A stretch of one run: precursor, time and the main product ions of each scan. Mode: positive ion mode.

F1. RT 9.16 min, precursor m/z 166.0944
large [over 10%]: 166.095; 125.079; 124.088; 108.053; 84.045

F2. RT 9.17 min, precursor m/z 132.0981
large [over 10%]: 132.100; 119.958; 113.015; 100.016; 86.098

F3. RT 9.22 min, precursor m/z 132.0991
large [over 10%]: 132.100; 116.970; 115.961; 87.099; 86.096

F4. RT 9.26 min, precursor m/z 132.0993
large [over 10%]: 132.101; 106.016; 86.096
small [up to 10%]: 117.872

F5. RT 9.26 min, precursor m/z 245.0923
large [over 10%]: 227.053; 203.975; 199.985; 185.084; 179.984; 124.082

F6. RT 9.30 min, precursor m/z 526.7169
large [over 10%]: 525.008; 524.330; 464.137; 397.201; 375.123; 347.021; 327.199; 326.888; 272.164; 268.884; 223.135; 208.913; 191.897; 190.900; 189.124; 177.060; 146.070; 129.988

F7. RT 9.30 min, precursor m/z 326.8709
large [over 10%]: 325.272; 305.991; 304.005; 302.927; 287.155; 279.906; 264.894; 263.885; 261.144; 257.907; 240.915; 238.876; 178.117; 175.111; 158.963; 97.029; 90.976

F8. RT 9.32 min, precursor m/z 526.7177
large [over 10%]: 482.979; 481.265; 419.980; 324.807; 296.820; 247.881; 208.914; 191.899; 190.901; 188.911; 162.904; 156.017
small [up to 10%]: 507.088; 399.009; 309.060; 263.196; 246.174; 206.932

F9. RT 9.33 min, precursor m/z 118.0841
large [over 10%]: 118.084; 117.979

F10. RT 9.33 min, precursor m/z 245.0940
large [over 10%]: 245.098; 203.994; 175.075; 124.079
small [up to 10%]: 162.102

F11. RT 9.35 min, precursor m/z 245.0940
large [over 10%]: 165.111; 162.100; 107.962

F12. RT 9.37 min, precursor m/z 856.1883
large [over 10%]: 853.736; 822.735; 759.805; 633.509; 555.375; 449.095; 375.081; 373.101; 371.103; 359.028; 356.066; 311.292; 310.281; 269.962; 223.062; 215.155; 177.122; 168.101

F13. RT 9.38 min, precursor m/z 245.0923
large [over 10%]: 205.113; 174.992; 125.078; 124.087; 107.973

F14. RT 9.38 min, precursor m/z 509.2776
large [over 10%]: 507.472; 506.470; 467.985; 453.783; 368.173; 354.141; 353.138; 338.944; 273.178; 231.776; 190.901; 142.936; 104.975
small [up to 10%]: 507.332; 492.775; 367.151; 339.151; 288.193

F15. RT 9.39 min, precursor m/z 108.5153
large [over 10%]: 108.078

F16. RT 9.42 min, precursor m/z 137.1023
large [over 10%]: 117.957; 96.080

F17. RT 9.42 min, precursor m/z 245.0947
large [over 10%]: 245.097; 199.989; 107.960
small [up to 10%]: 115.992

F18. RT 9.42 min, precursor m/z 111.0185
large [over 10%]: 88.125

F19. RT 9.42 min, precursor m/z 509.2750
large [over 10%]: 490.806; 489.796; 469.377; 454.794; 426.784; 381.154; 367.152; 353.140; 353.108; 308.808; 301.212; 274.251; 274.175; 273.183; 248.988; 240.920; 212.094; 142.937

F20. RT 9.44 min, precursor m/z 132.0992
large [over 10%]: 132.100; 117.772; 117.523; 109.515; 108.516; 100.557; 100.511; 99.545; 90.505
small [up to 10%]: 100.412

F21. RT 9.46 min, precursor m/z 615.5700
large [over 10%]: 613.440; 594.996; 507.337; 503.324; 494.269; 447.142; 399.235; 394.868; 369.349; 335.299; 325.695; 309.945; 309.228; 283.269; 274.170; 242.951; 199.151; 101.092

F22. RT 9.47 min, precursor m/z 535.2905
large [over 10%]: 532.403; 407.145; 381.173; 380.152; 379.149; 367.262; 356.073; 341.229; 327.219; 313.213; 307.259; 299.245; 299.195; 282.284; 263.193; 243.113; 142.937; 90.979

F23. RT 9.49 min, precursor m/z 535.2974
large [over 10%]: 532.352; 532.288; 486.934; 407.189; 381.152; 380.152; 379.153; 328.221; 313.212; 301.212; 300.197; 299.194; 282.285; 250.870; 221.068; 207.024; 142.942
small [up to 10%]: 533.367

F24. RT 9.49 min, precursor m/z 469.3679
large [over 10%]: 450.898; 416.020; 398.823; 390.226; 352.794; 349.164; 329.111; 302.824; 287.176; 269.941; 268.817; 258.003; 225.111; 190.899

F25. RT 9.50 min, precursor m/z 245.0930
large [over 10%]: 229.063; 227.141; 203.131; 199.983; 186.101; 163.098; 162.939; 80.949

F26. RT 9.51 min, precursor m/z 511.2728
large [over 10%]: 469.376; 160.948; 142.937
small [up to 10%]: 504.849; 492.945; 491.801; 421.935; 385.787; 336.797; 319.115; 229.033; 216.924; 162.801; 144.912; 140.884; 119.954

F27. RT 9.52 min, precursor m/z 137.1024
large [over 10%]: 137.109; 137.070; 136.108; 136.079; 135.967

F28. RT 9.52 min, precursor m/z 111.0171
large [over 10%]: 98.008

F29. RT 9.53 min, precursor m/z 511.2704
large [over 10%]: 160.945; 142.938
small [up to 10%]: 451.265; 449.822; 444.140; 442.338; 408.777; 376.247; 373.180; 345.958; 342.777; 304.969; 268.022; 208.886; 185.964; 178.961; 144.935; 107.966

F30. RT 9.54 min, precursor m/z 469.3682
large [over 10%]: 469.375; 252.910; 136.075; 132.992; 121.036
small [up to 10%]: 467.351; 444.985; 406.400; 401.098; 336.011; 334.007; 300.964; 287.167; 285.814; 216.832; 158.958; 158.015

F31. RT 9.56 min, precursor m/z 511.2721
large [over 10%]: 511.279; 160.947; 142.938
small [up to 10%]: 509.030; 469.382; 466.782; 395.273; 366.164; 185.943; 144.932; 109.101

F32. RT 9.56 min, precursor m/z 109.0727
large [over 10%]: 109.096; 109.076

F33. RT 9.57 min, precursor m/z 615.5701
large [over 10%]: 615.577; 491.326; 450.086; 407.304; 283.264; 164.922; 115.964; 108.084
small [up to 10%]: 613.736; 560.432; 548.423; 473.283; 384.893; 369.367; 344.813; 294.942; 244.868; 162.909

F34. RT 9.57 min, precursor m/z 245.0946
large [over 10%]: 229.151; 227.157; 226.949; 201.111; 191.086; 187.000; 179.976; 150.982; 107.968
small [up to 10%]: 226.185

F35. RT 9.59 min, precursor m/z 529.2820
large [over 10%]: 527.266; 513.390; 512.286; 511.729; 511.277; 491.251; 394.980; 362.942; 276.986; 209.906; 192.902; 190.900; 188.084; 160.950; 158.913; 157.082; 142.978; 142.938

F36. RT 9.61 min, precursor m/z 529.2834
large [over 10%]: 512.286; 511.282; 226.950; 160.950; 142.937
small [up to 10%]: 527.253; 512.346; 511.541; 511.191; 487.360; 412.994; 331.041; 242.030; 240.952; 144.936; 142.980; 142.913; 107.082

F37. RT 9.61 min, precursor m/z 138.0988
large [over 10%]: 138.102; 122.148; 122.093

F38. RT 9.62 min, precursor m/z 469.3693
large [over 10%]: 469.375; 434.099; 400.285; 369.191; 345.816; 82.938
small [up to 10%]: 298.967; 164.865

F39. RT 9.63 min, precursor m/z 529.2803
large [over 10%]: 527.251; 512.286; 511.280; 160.947; 142.938
small [up to 10%]: 527.432; 526.986; 513.288; 511.414; 511.168; 487.386; 465.234; 411.139; 247.210; 190.909; 165.921; 144.937; 142.970

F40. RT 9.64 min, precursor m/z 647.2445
large [over 10%]: 647.247; 645.444; 644.414; 611.408; 507.108; 302.198; 301.212; 280.912; 278.915; 273.193; 234.908; 233.174; 232.907; 210.929; 164.920; 158.962; 142.938; 98.059

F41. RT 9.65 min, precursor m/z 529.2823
large [over 10%]: 527.279; 512.284; 511.283; 192.907; 190.904; 142.936
small [up to 10%]: 527.231; 526.346; 526.291; 513.282; 511.339; 294.191; 246.899; 236.983; 208.903; 191.944; 160.944; 158.911

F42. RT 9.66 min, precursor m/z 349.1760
large [over 10%]: 349.180; 333.297
small [up to 10%]: 347.163; 345.949; 333.219; 330.933; 322.923; 256.054; 214.994; 201.943; 184.890

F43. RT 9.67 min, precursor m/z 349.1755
large [over 10%]: 347.280; 347.201; 209.114

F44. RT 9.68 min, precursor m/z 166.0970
large [over 10%]: 166.097; 165.137; 165.112; 165.097; 165.052

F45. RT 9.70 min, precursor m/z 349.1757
large [over 10%]: 349.181; 306.973; 293.129; 285.801; 211.133
small [up to 10%]: 327.383; 98.079; 78.923

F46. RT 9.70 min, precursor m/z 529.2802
large [over 10%]: 527.320; 526.405; 512.284; 511.575; 511.278; 511.239; 511.177; 481.115; 429.271; 375.150; 364.929; 358.926; 226.952; 190.903; 160.941; 158.980; 158.909; 142.938

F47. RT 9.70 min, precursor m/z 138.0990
large [over 10%]: 138.103; 119.963
small [up to 10%]: 120.039

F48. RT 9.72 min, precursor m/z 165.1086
large [over 10%]: 150.956; 148.092; 123.092; 107.062

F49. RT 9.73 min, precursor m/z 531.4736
large [over 10%]: 529.496; 529.293; 528.978; 512.289; 511.277; 505.835; 387.961; 369.352; 362.925; 340.214; 294.939; 269.992; 190.896; 145.049; 144.934; 142.937; 90.984

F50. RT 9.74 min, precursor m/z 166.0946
large [over 10%]: 166.098; 125.078; 124.086; 119.953; 98.094

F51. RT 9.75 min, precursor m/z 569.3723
large [over 10%]: 533.463; 512.312; 512.272; 458.252; 402.898; 365.301; 346.133; 314.972; 311.319; 283.279; 226.951; 209.113; 200.894; 196.970; 176.056; 164.918; 142.936; 140.974

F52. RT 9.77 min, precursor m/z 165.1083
large [over 10%]: 165.104; 134.960; 124.085; 76.932

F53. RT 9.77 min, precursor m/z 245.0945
large [over 10%]: 245.098; 216.134; 216.106; 187.001; 124.080
small [up to 10%]: 176.053

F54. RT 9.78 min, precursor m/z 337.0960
large [over 10%]: 337.099; 294.012; 241.107; 220.945

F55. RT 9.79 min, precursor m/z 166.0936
large [over 10%]: 166.095; 125.072; 124.089; 123.092
small [up to 10%]: 148.084

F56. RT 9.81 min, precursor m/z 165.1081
large [over 10%]: 165.111; 124.083; 107.059

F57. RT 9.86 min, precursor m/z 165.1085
large [over 10%]: 125.081; 124.086

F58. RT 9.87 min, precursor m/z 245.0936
large [over 10%]: 187.052; 148.086; 124.087; 107.966

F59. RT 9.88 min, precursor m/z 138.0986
large [over 10%]: 138.102; 121.068; 121.036; 118.951; 110.070; 98.078; 97.074; 94.063
small [up to 10%]: 97.951

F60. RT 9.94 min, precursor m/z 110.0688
large [over 10%]: 110.070; 109.079
small [up to 10%]: 110.099; 109.050

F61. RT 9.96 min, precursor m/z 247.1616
large [over 10%]: 124.087
small [up to 10%]: 228.896; 212.061; 209.936; 189.115; 166.122; 148.085

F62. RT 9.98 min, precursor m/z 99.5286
large [over 10%]: 98.009; 97.028; 97.008; 88.023; 79.018
small [up to 10%]: 96.010; 91.025; 89.021; 88.999; 87.003; 78.003

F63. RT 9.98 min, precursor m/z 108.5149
large [over 10%]: 107.013; 106.015; 103.087; 99.014; 98.012; 96.008; 95.033; 92.949; 91.007; 90.948; 89.964; 88.026; 88.003; 87.005; 79.016; 77.000

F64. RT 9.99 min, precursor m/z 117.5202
large [over 10%]: 114.956; 100.933

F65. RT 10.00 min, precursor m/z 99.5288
large [over 10%]: 97.027; 88.023; 87.004; 79.018
small [up to 10%]: 97.009; 96.008; 93.007; 89.024; 88.052; 80.994

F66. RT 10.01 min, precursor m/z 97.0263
large [over 10%]: 95.012; 87.002; 77.000
small [up to 10%]: 78.996

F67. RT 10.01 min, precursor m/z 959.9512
large [over 10%]: 959.960; 798.553
small [up to 10%]: 958.005; 910.725; 901.592; 889.042; 880.039; 872.340; 718.009; 711.476; 698.820; 237.064; 235.102

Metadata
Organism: Homo sapiens
Acquired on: maXis
Extract: ethanol-water 1:1
Material: facial skin swab
Method: C18 reverse phase, ESI positive, maXis
Clinical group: healthy
Title: Shiseido skin samples
Tags: skin, beauty products
